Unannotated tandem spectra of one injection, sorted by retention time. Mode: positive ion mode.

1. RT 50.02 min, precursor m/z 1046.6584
• 884.7604 / 1.00
• 885.7616 / 0.37

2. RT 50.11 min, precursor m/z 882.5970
• 262.1066 / 0.07
• 286.9242 / 0.20
• 518.8458 / 0.03
• 577.5379 / 1.00
• 598.6266 / 0.04
• 609.5400 / 0.04
• 623.7632 / 0.06
• 689.7622 / 0.05
• 699.8159 / 0.04
• 700.5296 / 0.04
• 764.9279 / 0.07
• 766.8817 / 0.05
• 802.5432 / 0.07
• 806.7293 / 0.09
• 823.7344 / 0.05
• 824.6704 / 0.20
• 864.1164 / 0.06
• 864.8531 / 0.11
• 865.7523 / 0.06
• 870.7360 / 0.06

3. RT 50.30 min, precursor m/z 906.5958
• 184.1311 / 0.27
• 245.1122 / 0.15
• 282.0834 / 0.23
• 341.2913 / 0.22
• 349.2291 / 0.20
• 355.1447 / 0.48
• 407.4193 / 0.20
• 429.2365 / 0.46
• 430.1888 / 0.13
• 469.5240 / 0.19
• 519.7872 / 0.19
• 583.5202 / 0.21
• 618.4612 / 0.20
• 627.6559 / 0.88
• 628.7737 / 0.68
• 629.7131 / 0.31
• 641.4894 / 0.15
• 642.6086 / 0.15
• 703.8284 / 0.20
• 705.6625 / 0.26
• 723.9849 / 0.15
• 776.9966 / 0.18
• 786.3696 / 0.21
• 788.7894 / 0.18
• 811.2036 / 0.12
• 825.8852 / 0.18
• 827.4980 / 0.14
• 830.7358 / 0.19
• 846.3698 / 0.15
• 847.7632 / 0.65
• 848.7836 / 0.71
• 861.6534 / 0.15
• 872.8586 / 0.31
• 888.0886 / 0.28
• 888.8636 / 1.00
• 889.7966 / 1.00

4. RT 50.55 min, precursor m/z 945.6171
• 287.0887 / 0.16
• 319.1293 / 0.40
• 355.8275 / 0.41
• 363.1673 / 0.09
• 369.8459 / 0.09
• 377.4272 / 0.10
• 381.2448 / 0.09
• 391.3873 / 0.09
• 480.3345 / 0.13
• 485.5820 / 0.20
• 536.5496 / 0.10
• 568.4366 / 0.10
• 604.5065 / 0.15
• 627.7183 / 0.47
• 639.4942 / 0.25
• 640.3113 / 0.10
• 685.6141 / 0.40
• 686.5896 / 0.33
• 687.6151 / 0.17
• 700.5284 / 0.14
• 703.5684 / 0.19
• 707.5364 / 0.18
• 760.7718 / 0.15
• 799.9005 / 0.14
• 801.7180 / 0.10
• 882.8718 / 0.09
• 884.8288 / 0.13
• 885.7789 / 0.13
• 886.7739 / 0.18
• 887.8306 / 0.24
• 899.6239 / 0.12
• 911.8093 / 0.16
• 912.8965 / 0.11
• 913.9825 / 0.20
• 915.7273 / 0.33
• 927.8487 / 1.00

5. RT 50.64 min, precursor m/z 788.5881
• 95.0852 / 0.05
• 109.1010 / 0.03
• 121.1011 / 0.03
• 135.1168 / 0.03
• 184.0733 / 1.00
• 185.0769 / 0.04
• 247.2422 / 0.03
• 265.2524 / 0.12
• 339.2892 / 0.07
• 352.2847 / 0.06
• 603.5339 / 0.70

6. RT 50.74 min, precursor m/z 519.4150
• 150.9232 / 0.03
• 264.2994 / 0.06
• 267.0269 / 0.04
• 295.7658 / 0.06
• 337.3627 / 0.04
• 352.9419 / 0.03
• 379.4326 / 0.05
• 393.4635 / 0.04
• 435.6872 / 0.03
• 447.5049 / 0.03
• 456.4427 / 0.05
• 461.5406 / 0.07
• 463.3246 / 0.11
• 473.7173 / 0.03
• 474.5051 / 0.08
• 475.8751 / 0.03
• 477.4880 / 0.03
• 483.6964 / 0.04
• 501.5927 / 1.00
• 502.5951 / 0.16
• 503.4591 / 0.04

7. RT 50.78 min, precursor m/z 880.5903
• 184.0661 / 0.24
• 206.1125 / 0.04
• 283.1965 / 0.04
• 309.2880 / 0.03
• 333.2530 / 0.07
• 369.4188 / 0.05
• 397.3854 / 0.03
• 416.3829 / 0.04
• 461.4914 / 0.08
• 467.5478 / 0.07
• 506.5464 / 0.05
• 509.4250 / 0.04
• 510.3589 / 0.11
• 566.6574 / 0.05
• 576.8785 / 0.04
• 581.6437 / 0.06
• 609.3800 / 0.05
• 614.4633 / 0.09
• 677.7980 / 0.04
• 680.7971 / 0.04
• 711.5398 / 0.08
• 718.8578 / 0.04
• 739.5295 / 0.08
• 749.7737 / 0.06
• 778.7484 / 0.09
• 792.7288 / 0.08
• 793.6884 / 1.00
• 794.7000 / 0.27
• 804.9514 / 0.05
• 820.7778 / 0.16
• 821.6378 / 0.04
• 822.7919 / 0.32
• 836.0071 / 0.06
• 836.9036 / 0.05
• 861.7281 / 0.04
• 862.8747 / 0.44

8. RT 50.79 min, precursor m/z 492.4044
• 128.0533 / 0.06
• 144.1651 / 0.06
• 149.0230 / 0.26
• 169.7924 / 0.07
• 184.0603 / 0.05
• 184.0740 / 0.08
• 212.9614 / 0.05
• 339.0765 / 0.09
• 381.1241 / 0.28
• 395.1411 / 0.19
• 407.2238 / 0.06
• 422.4497 / 0.07
• 437.1883 / 1.00
• 451.1954 / 0.07
• 474.4673 / 0.27

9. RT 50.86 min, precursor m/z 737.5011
• 184.0734 / 0.20
• 185.0776 / 0.03
• 299.1430 / 0.10
• 317.1535 / 0.03
• 327.1744 / 0.14
• 345.1849 / 0.05
• 473.1745 / 0.03
• 552.5081 / 0.04
• 605.3748 / 0.03
• 639.4402 / 1.00

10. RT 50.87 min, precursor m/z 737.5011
• 184.0062 / 0.05
• 482.4204 / 0.06
• 483.4812 / 0.06
• 551.6487 / 0.05
• 552.6975 / 0.29
• 639.5684 / 1.00
• 678.6443 / 0.03
• 679.5880 / 0.11

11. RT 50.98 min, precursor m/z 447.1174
• 147.0656 / 0.05
• 149.0228 / 0.04
• 149.0448 / 0.41
• 150.0438 / 0.05
• 151.0416 / 0.17
• 167.0553 / 0.09
• 223.0639 / 0.05
• 225.0437 / 0.08
• 227.0394 / 0.07
• 326.9844 / 0.12
• 341.0171 / 0.15
• 342.0174 / 0.14
• 343.0154 / 0.99
• 344.9967 / 0.04
• 359.0284 / 0.16
• 360.0284 / 0.17
• 361.0260 / 1.00
• 431.0862 / 0.03

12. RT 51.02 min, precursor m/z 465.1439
• 147.0670 / 0.06
• 147.1016 / 0.05
• 149.0446 / 0.15
• 150.0444 / 0.08
• 151.0415 / 0.07
• 199.0561 / 0.05
• 313.3134 / 0.06
• 342.0149 / 0.19
• 343.0157 / 0.43
• 344.0163 / 0.84
• 360.0304 / 0.30
• 361.0262 / 0.43
• 362.0271 / 1.00
• 412.4693 / 0.06
• 432.0866 / 0.36
• 462.4832 / 0.06

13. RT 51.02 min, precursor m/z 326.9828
• 310.9624 / 0.01
• 311.9597 / 0.01
• 326.9846 / 1.00

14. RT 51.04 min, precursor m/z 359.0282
• 83.0356 / 0.14
• 109.1122 / 0.12
• 113.0472 / 0.14
• 123.0647 / 0.17
• 145.1732 / 0.44
• 149.1964 / 0.08
• 152.0858 / 0.18
• 163.1282 / 0.36
• 179.1592 / 0.10
• 189.1827 / 0.12
• 203.2032 / 0.13
• 218.2746 / 0.29
• 231.2669 / 0.17
• 249.2119 / 0.09
• 256.2447 / 0.59
• 269.3170 / 0.42
• 275.2821 / 0.15
• 285.3119 / 0.20
• 299.9486 / 0.12
• 303.2871 / 0.56
• 314.2652 / 0.23
• 317.2023 / 0.08
• 341.4182 / 1.00
• 342.3025 / 0.35
• 350.3879 / 0.24

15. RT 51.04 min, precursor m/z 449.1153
• 115.8637 / 0.04
• 127.0665 / 0.04
• 136.9836 / 0.05
• 147.0651 / 0.12
• 149.0450 / 0.68
• 149.0626 / 0.10
• 149.8921 / 0.05
• 150.0428 / 0.11
• 150.0514 / 0.05
• 151.0415 / 0.69
• 152.0413 / 0.05
• 166.0761 / 0.04
• 167.0551 / 0.13
• 169.0516 / 0.08
• 209.0305 / 0.06
• 225.0425 / 0.10
• 227.0394 / 0.23
• 228.0401 / 0.05
• 229.0340 / 0.07
• 231.8464 / 0.06
• 326.9827 / 0.07
• 327.9826 / 0.08
• 328.9817 / 0.31
• 343.0151 / 0.39
• 344.0154 / 0.23
• 345.0134 / 1.00
• 361.0265 / 0.44
• 362.0252 / 0.33
• 363.0237 / 0.98
• 379.2909 / 0.05
• 401.2845 / 0.05

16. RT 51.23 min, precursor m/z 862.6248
• 147.1899 / 0.03
• 171.0037 / 0.04
• 177.8306 / 0.04
• 184.0733 / 1.00
• 185.0782 / 0.08
• 211.8743 / 0.04
• 252.0924 / 0.05
• 252.2680 / 0.05
• 264.2685 / 0.78
• 282.2797 / 0.13
• 285.8325 / 0.04
• 319.0391 / 0.04
• 340.9986 / 0.05
• 354.6831 / 0.03
• 445.1285 / 0.03
• 520.5067 / 0.06
• 533.2741 / 0.04
• 679.3551 / 0.04
• 788.6342 / 0.04

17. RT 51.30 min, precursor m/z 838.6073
• 95.0852 / 0.03
• 131.0858 / 0.03
• 184.0733 / 1.00
• 339.2876 / 0.03
• 653.5467 / 0.42
• 655.3715 / 0.10

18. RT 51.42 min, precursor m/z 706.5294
• 124.9997 / 0.07
• 184.0734 / 1.00
• 185.0768 / 0.25
• 186.0777 / 0.10

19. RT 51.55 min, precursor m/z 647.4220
• 479.2348 / 0.10
• 535.2972 / 0.69
• 591.3596 / 1.00
• 647.4222 / 0.67

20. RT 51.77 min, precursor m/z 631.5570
• 145.0699 / 0.12
• 147.1393 / 0.06
• 159.1546 / 0.09
• 161.0189 / 0.13
• 163.1379 / 0.15
• 164.1281 / 0.08
• 173.1202 / 0.08
• 175.0974 / 0.11
• 176.0959 / 0.06
• 185.1215 / 0.06
• 187.0910 / 0.07
• 189.1065 / 0.09
• 190.1574 / 0.08
• 201.1223 / 0.07
• 202.1594 / 0.07
• 203.1289 / 0.09
• 215.1809 / 0.08
• 249.3112 / 0.07
• 267.2336 / 0.14
• 268.2410 / 0.17
• 271.2358 / 0.12
• 272.2257 / 0.17
• 289.2343 / 0.25
• 290.3153 / 0.21
• 291.2333 / 0.08
• 328.3122 / 0.11
• 341.3983 / 0.11
• 342.3310 / 0.13
• 345.3113 / 0.80
• 346.3183 / 1.00
• 347.3120 / 0.29
• 538.6849 / 0.07
• 556.5852 / 0.19
• 557.5982 / 0.13
• 574.6801 / 0.09
• 575.7614 / 0.07

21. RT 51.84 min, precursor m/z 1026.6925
• 522.6564 / 0.43
• 540.6641 / 1.00
• 575.6008 / 0.03
• 688.5293 / 0.04
• 702.8051 / 0.22
• 772.6774 / 0.04
• 800.5660 / 0.04
• 863.4949 / 0.04
• 864.6742 / 0.50
• 980.6055 / 0.04
• 1009.1652 / 0.12

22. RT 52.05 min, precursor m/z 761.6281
• 183.9975 / 1.00
• 185.0160 / 0.16
• 575.7121 / 0.11
• 576.5374 / 0.56
• 620.5180 / 0.07
• 634.3316 / 0.03
• 685.3184 / 0.05
• 703.6277 / 0.09
• 718.5947 / 0.06
• 743.7720 / 0.04

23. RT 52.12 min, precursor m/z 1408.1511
• 703.8171 / 0.86
• 704.7214 / 1.00
• 705.6738 / 0.21
• 717.7290 / 0.03
• 718.7606 / 0.04
• 886.2645 / 0.05
• 886.9623 / 0.54
• 887.8107 / 0.68
• 888.7418 / 0.19

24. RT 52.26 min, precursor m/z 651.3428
• 277.2860 / 0.13
• 295.2979 / 1.00
• 322.0573 / 0.47
• 632.0954 / 0.03
• 633.6376 / 0.28
• 634.4037 / 0.99

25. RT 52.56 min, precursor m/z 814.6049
• 183.9707 / 0.04
• 627.6660 / 0.05
• 628.7341 / 0.10
• 629.6340 / 1.00
• 673.5896 / 0.04
• 756.6370 / 0.39

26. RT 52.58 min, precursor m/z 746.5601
• 184.0387 / 1.00
• 185.0213 / 0.23
• 186.0367 / 0.09
• 362.2977 / 0.16
• 385.3351 / 0.07
• 728.6764 / 0.05

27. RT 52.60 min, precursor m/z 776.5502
• 183.9894 / 0.13
• 591.5726 / 1.00
• 635.5533 / 0.18
• 718.5909 / 0.10

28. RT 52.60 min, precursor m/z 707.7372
• 184.0735 / 1.00
• 185.0769 / 0.32
• 186.0777 / 0.28
• 187.0813 / 0.08
• 354.3732 / 0.03

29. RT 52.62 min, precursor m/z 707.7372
• 184.0223 / 0.35
• 185.0117 / 0.13
• 186.0116 / 0.10
• 354.4175 / 1.00
• 583.5770 / 0.06
• 689.6691 / 0.05

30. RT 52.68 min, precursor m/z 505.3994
• 184.1240 / 0.04
• 251.1959 / 0.03
• 265.3015 / 0.11
• 311.3712 / 0.04
• 351.4007 / 0.06
• 439.5274 / 0.03
• 445.4637 / 0.13
• 446.2331 / 0.05
• 449.4640 / 0.13
• 459.6595 / 0.07
• 469.3698 / 0.09
• 473.6804 / 0.03
• 487.4987 / 1.00
• 488.5814 / 0.17

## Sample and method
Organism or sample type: Homo sapiens
Instrument: LTQ Orbitrap Velos
Sample: treatment: mock infection (no virus); method: lipidomics LC-MS/MS, positive mode, HSS T3, LTQ Orbitrap Velos; time: 48 h; material: primary lung fibroblasts
Study: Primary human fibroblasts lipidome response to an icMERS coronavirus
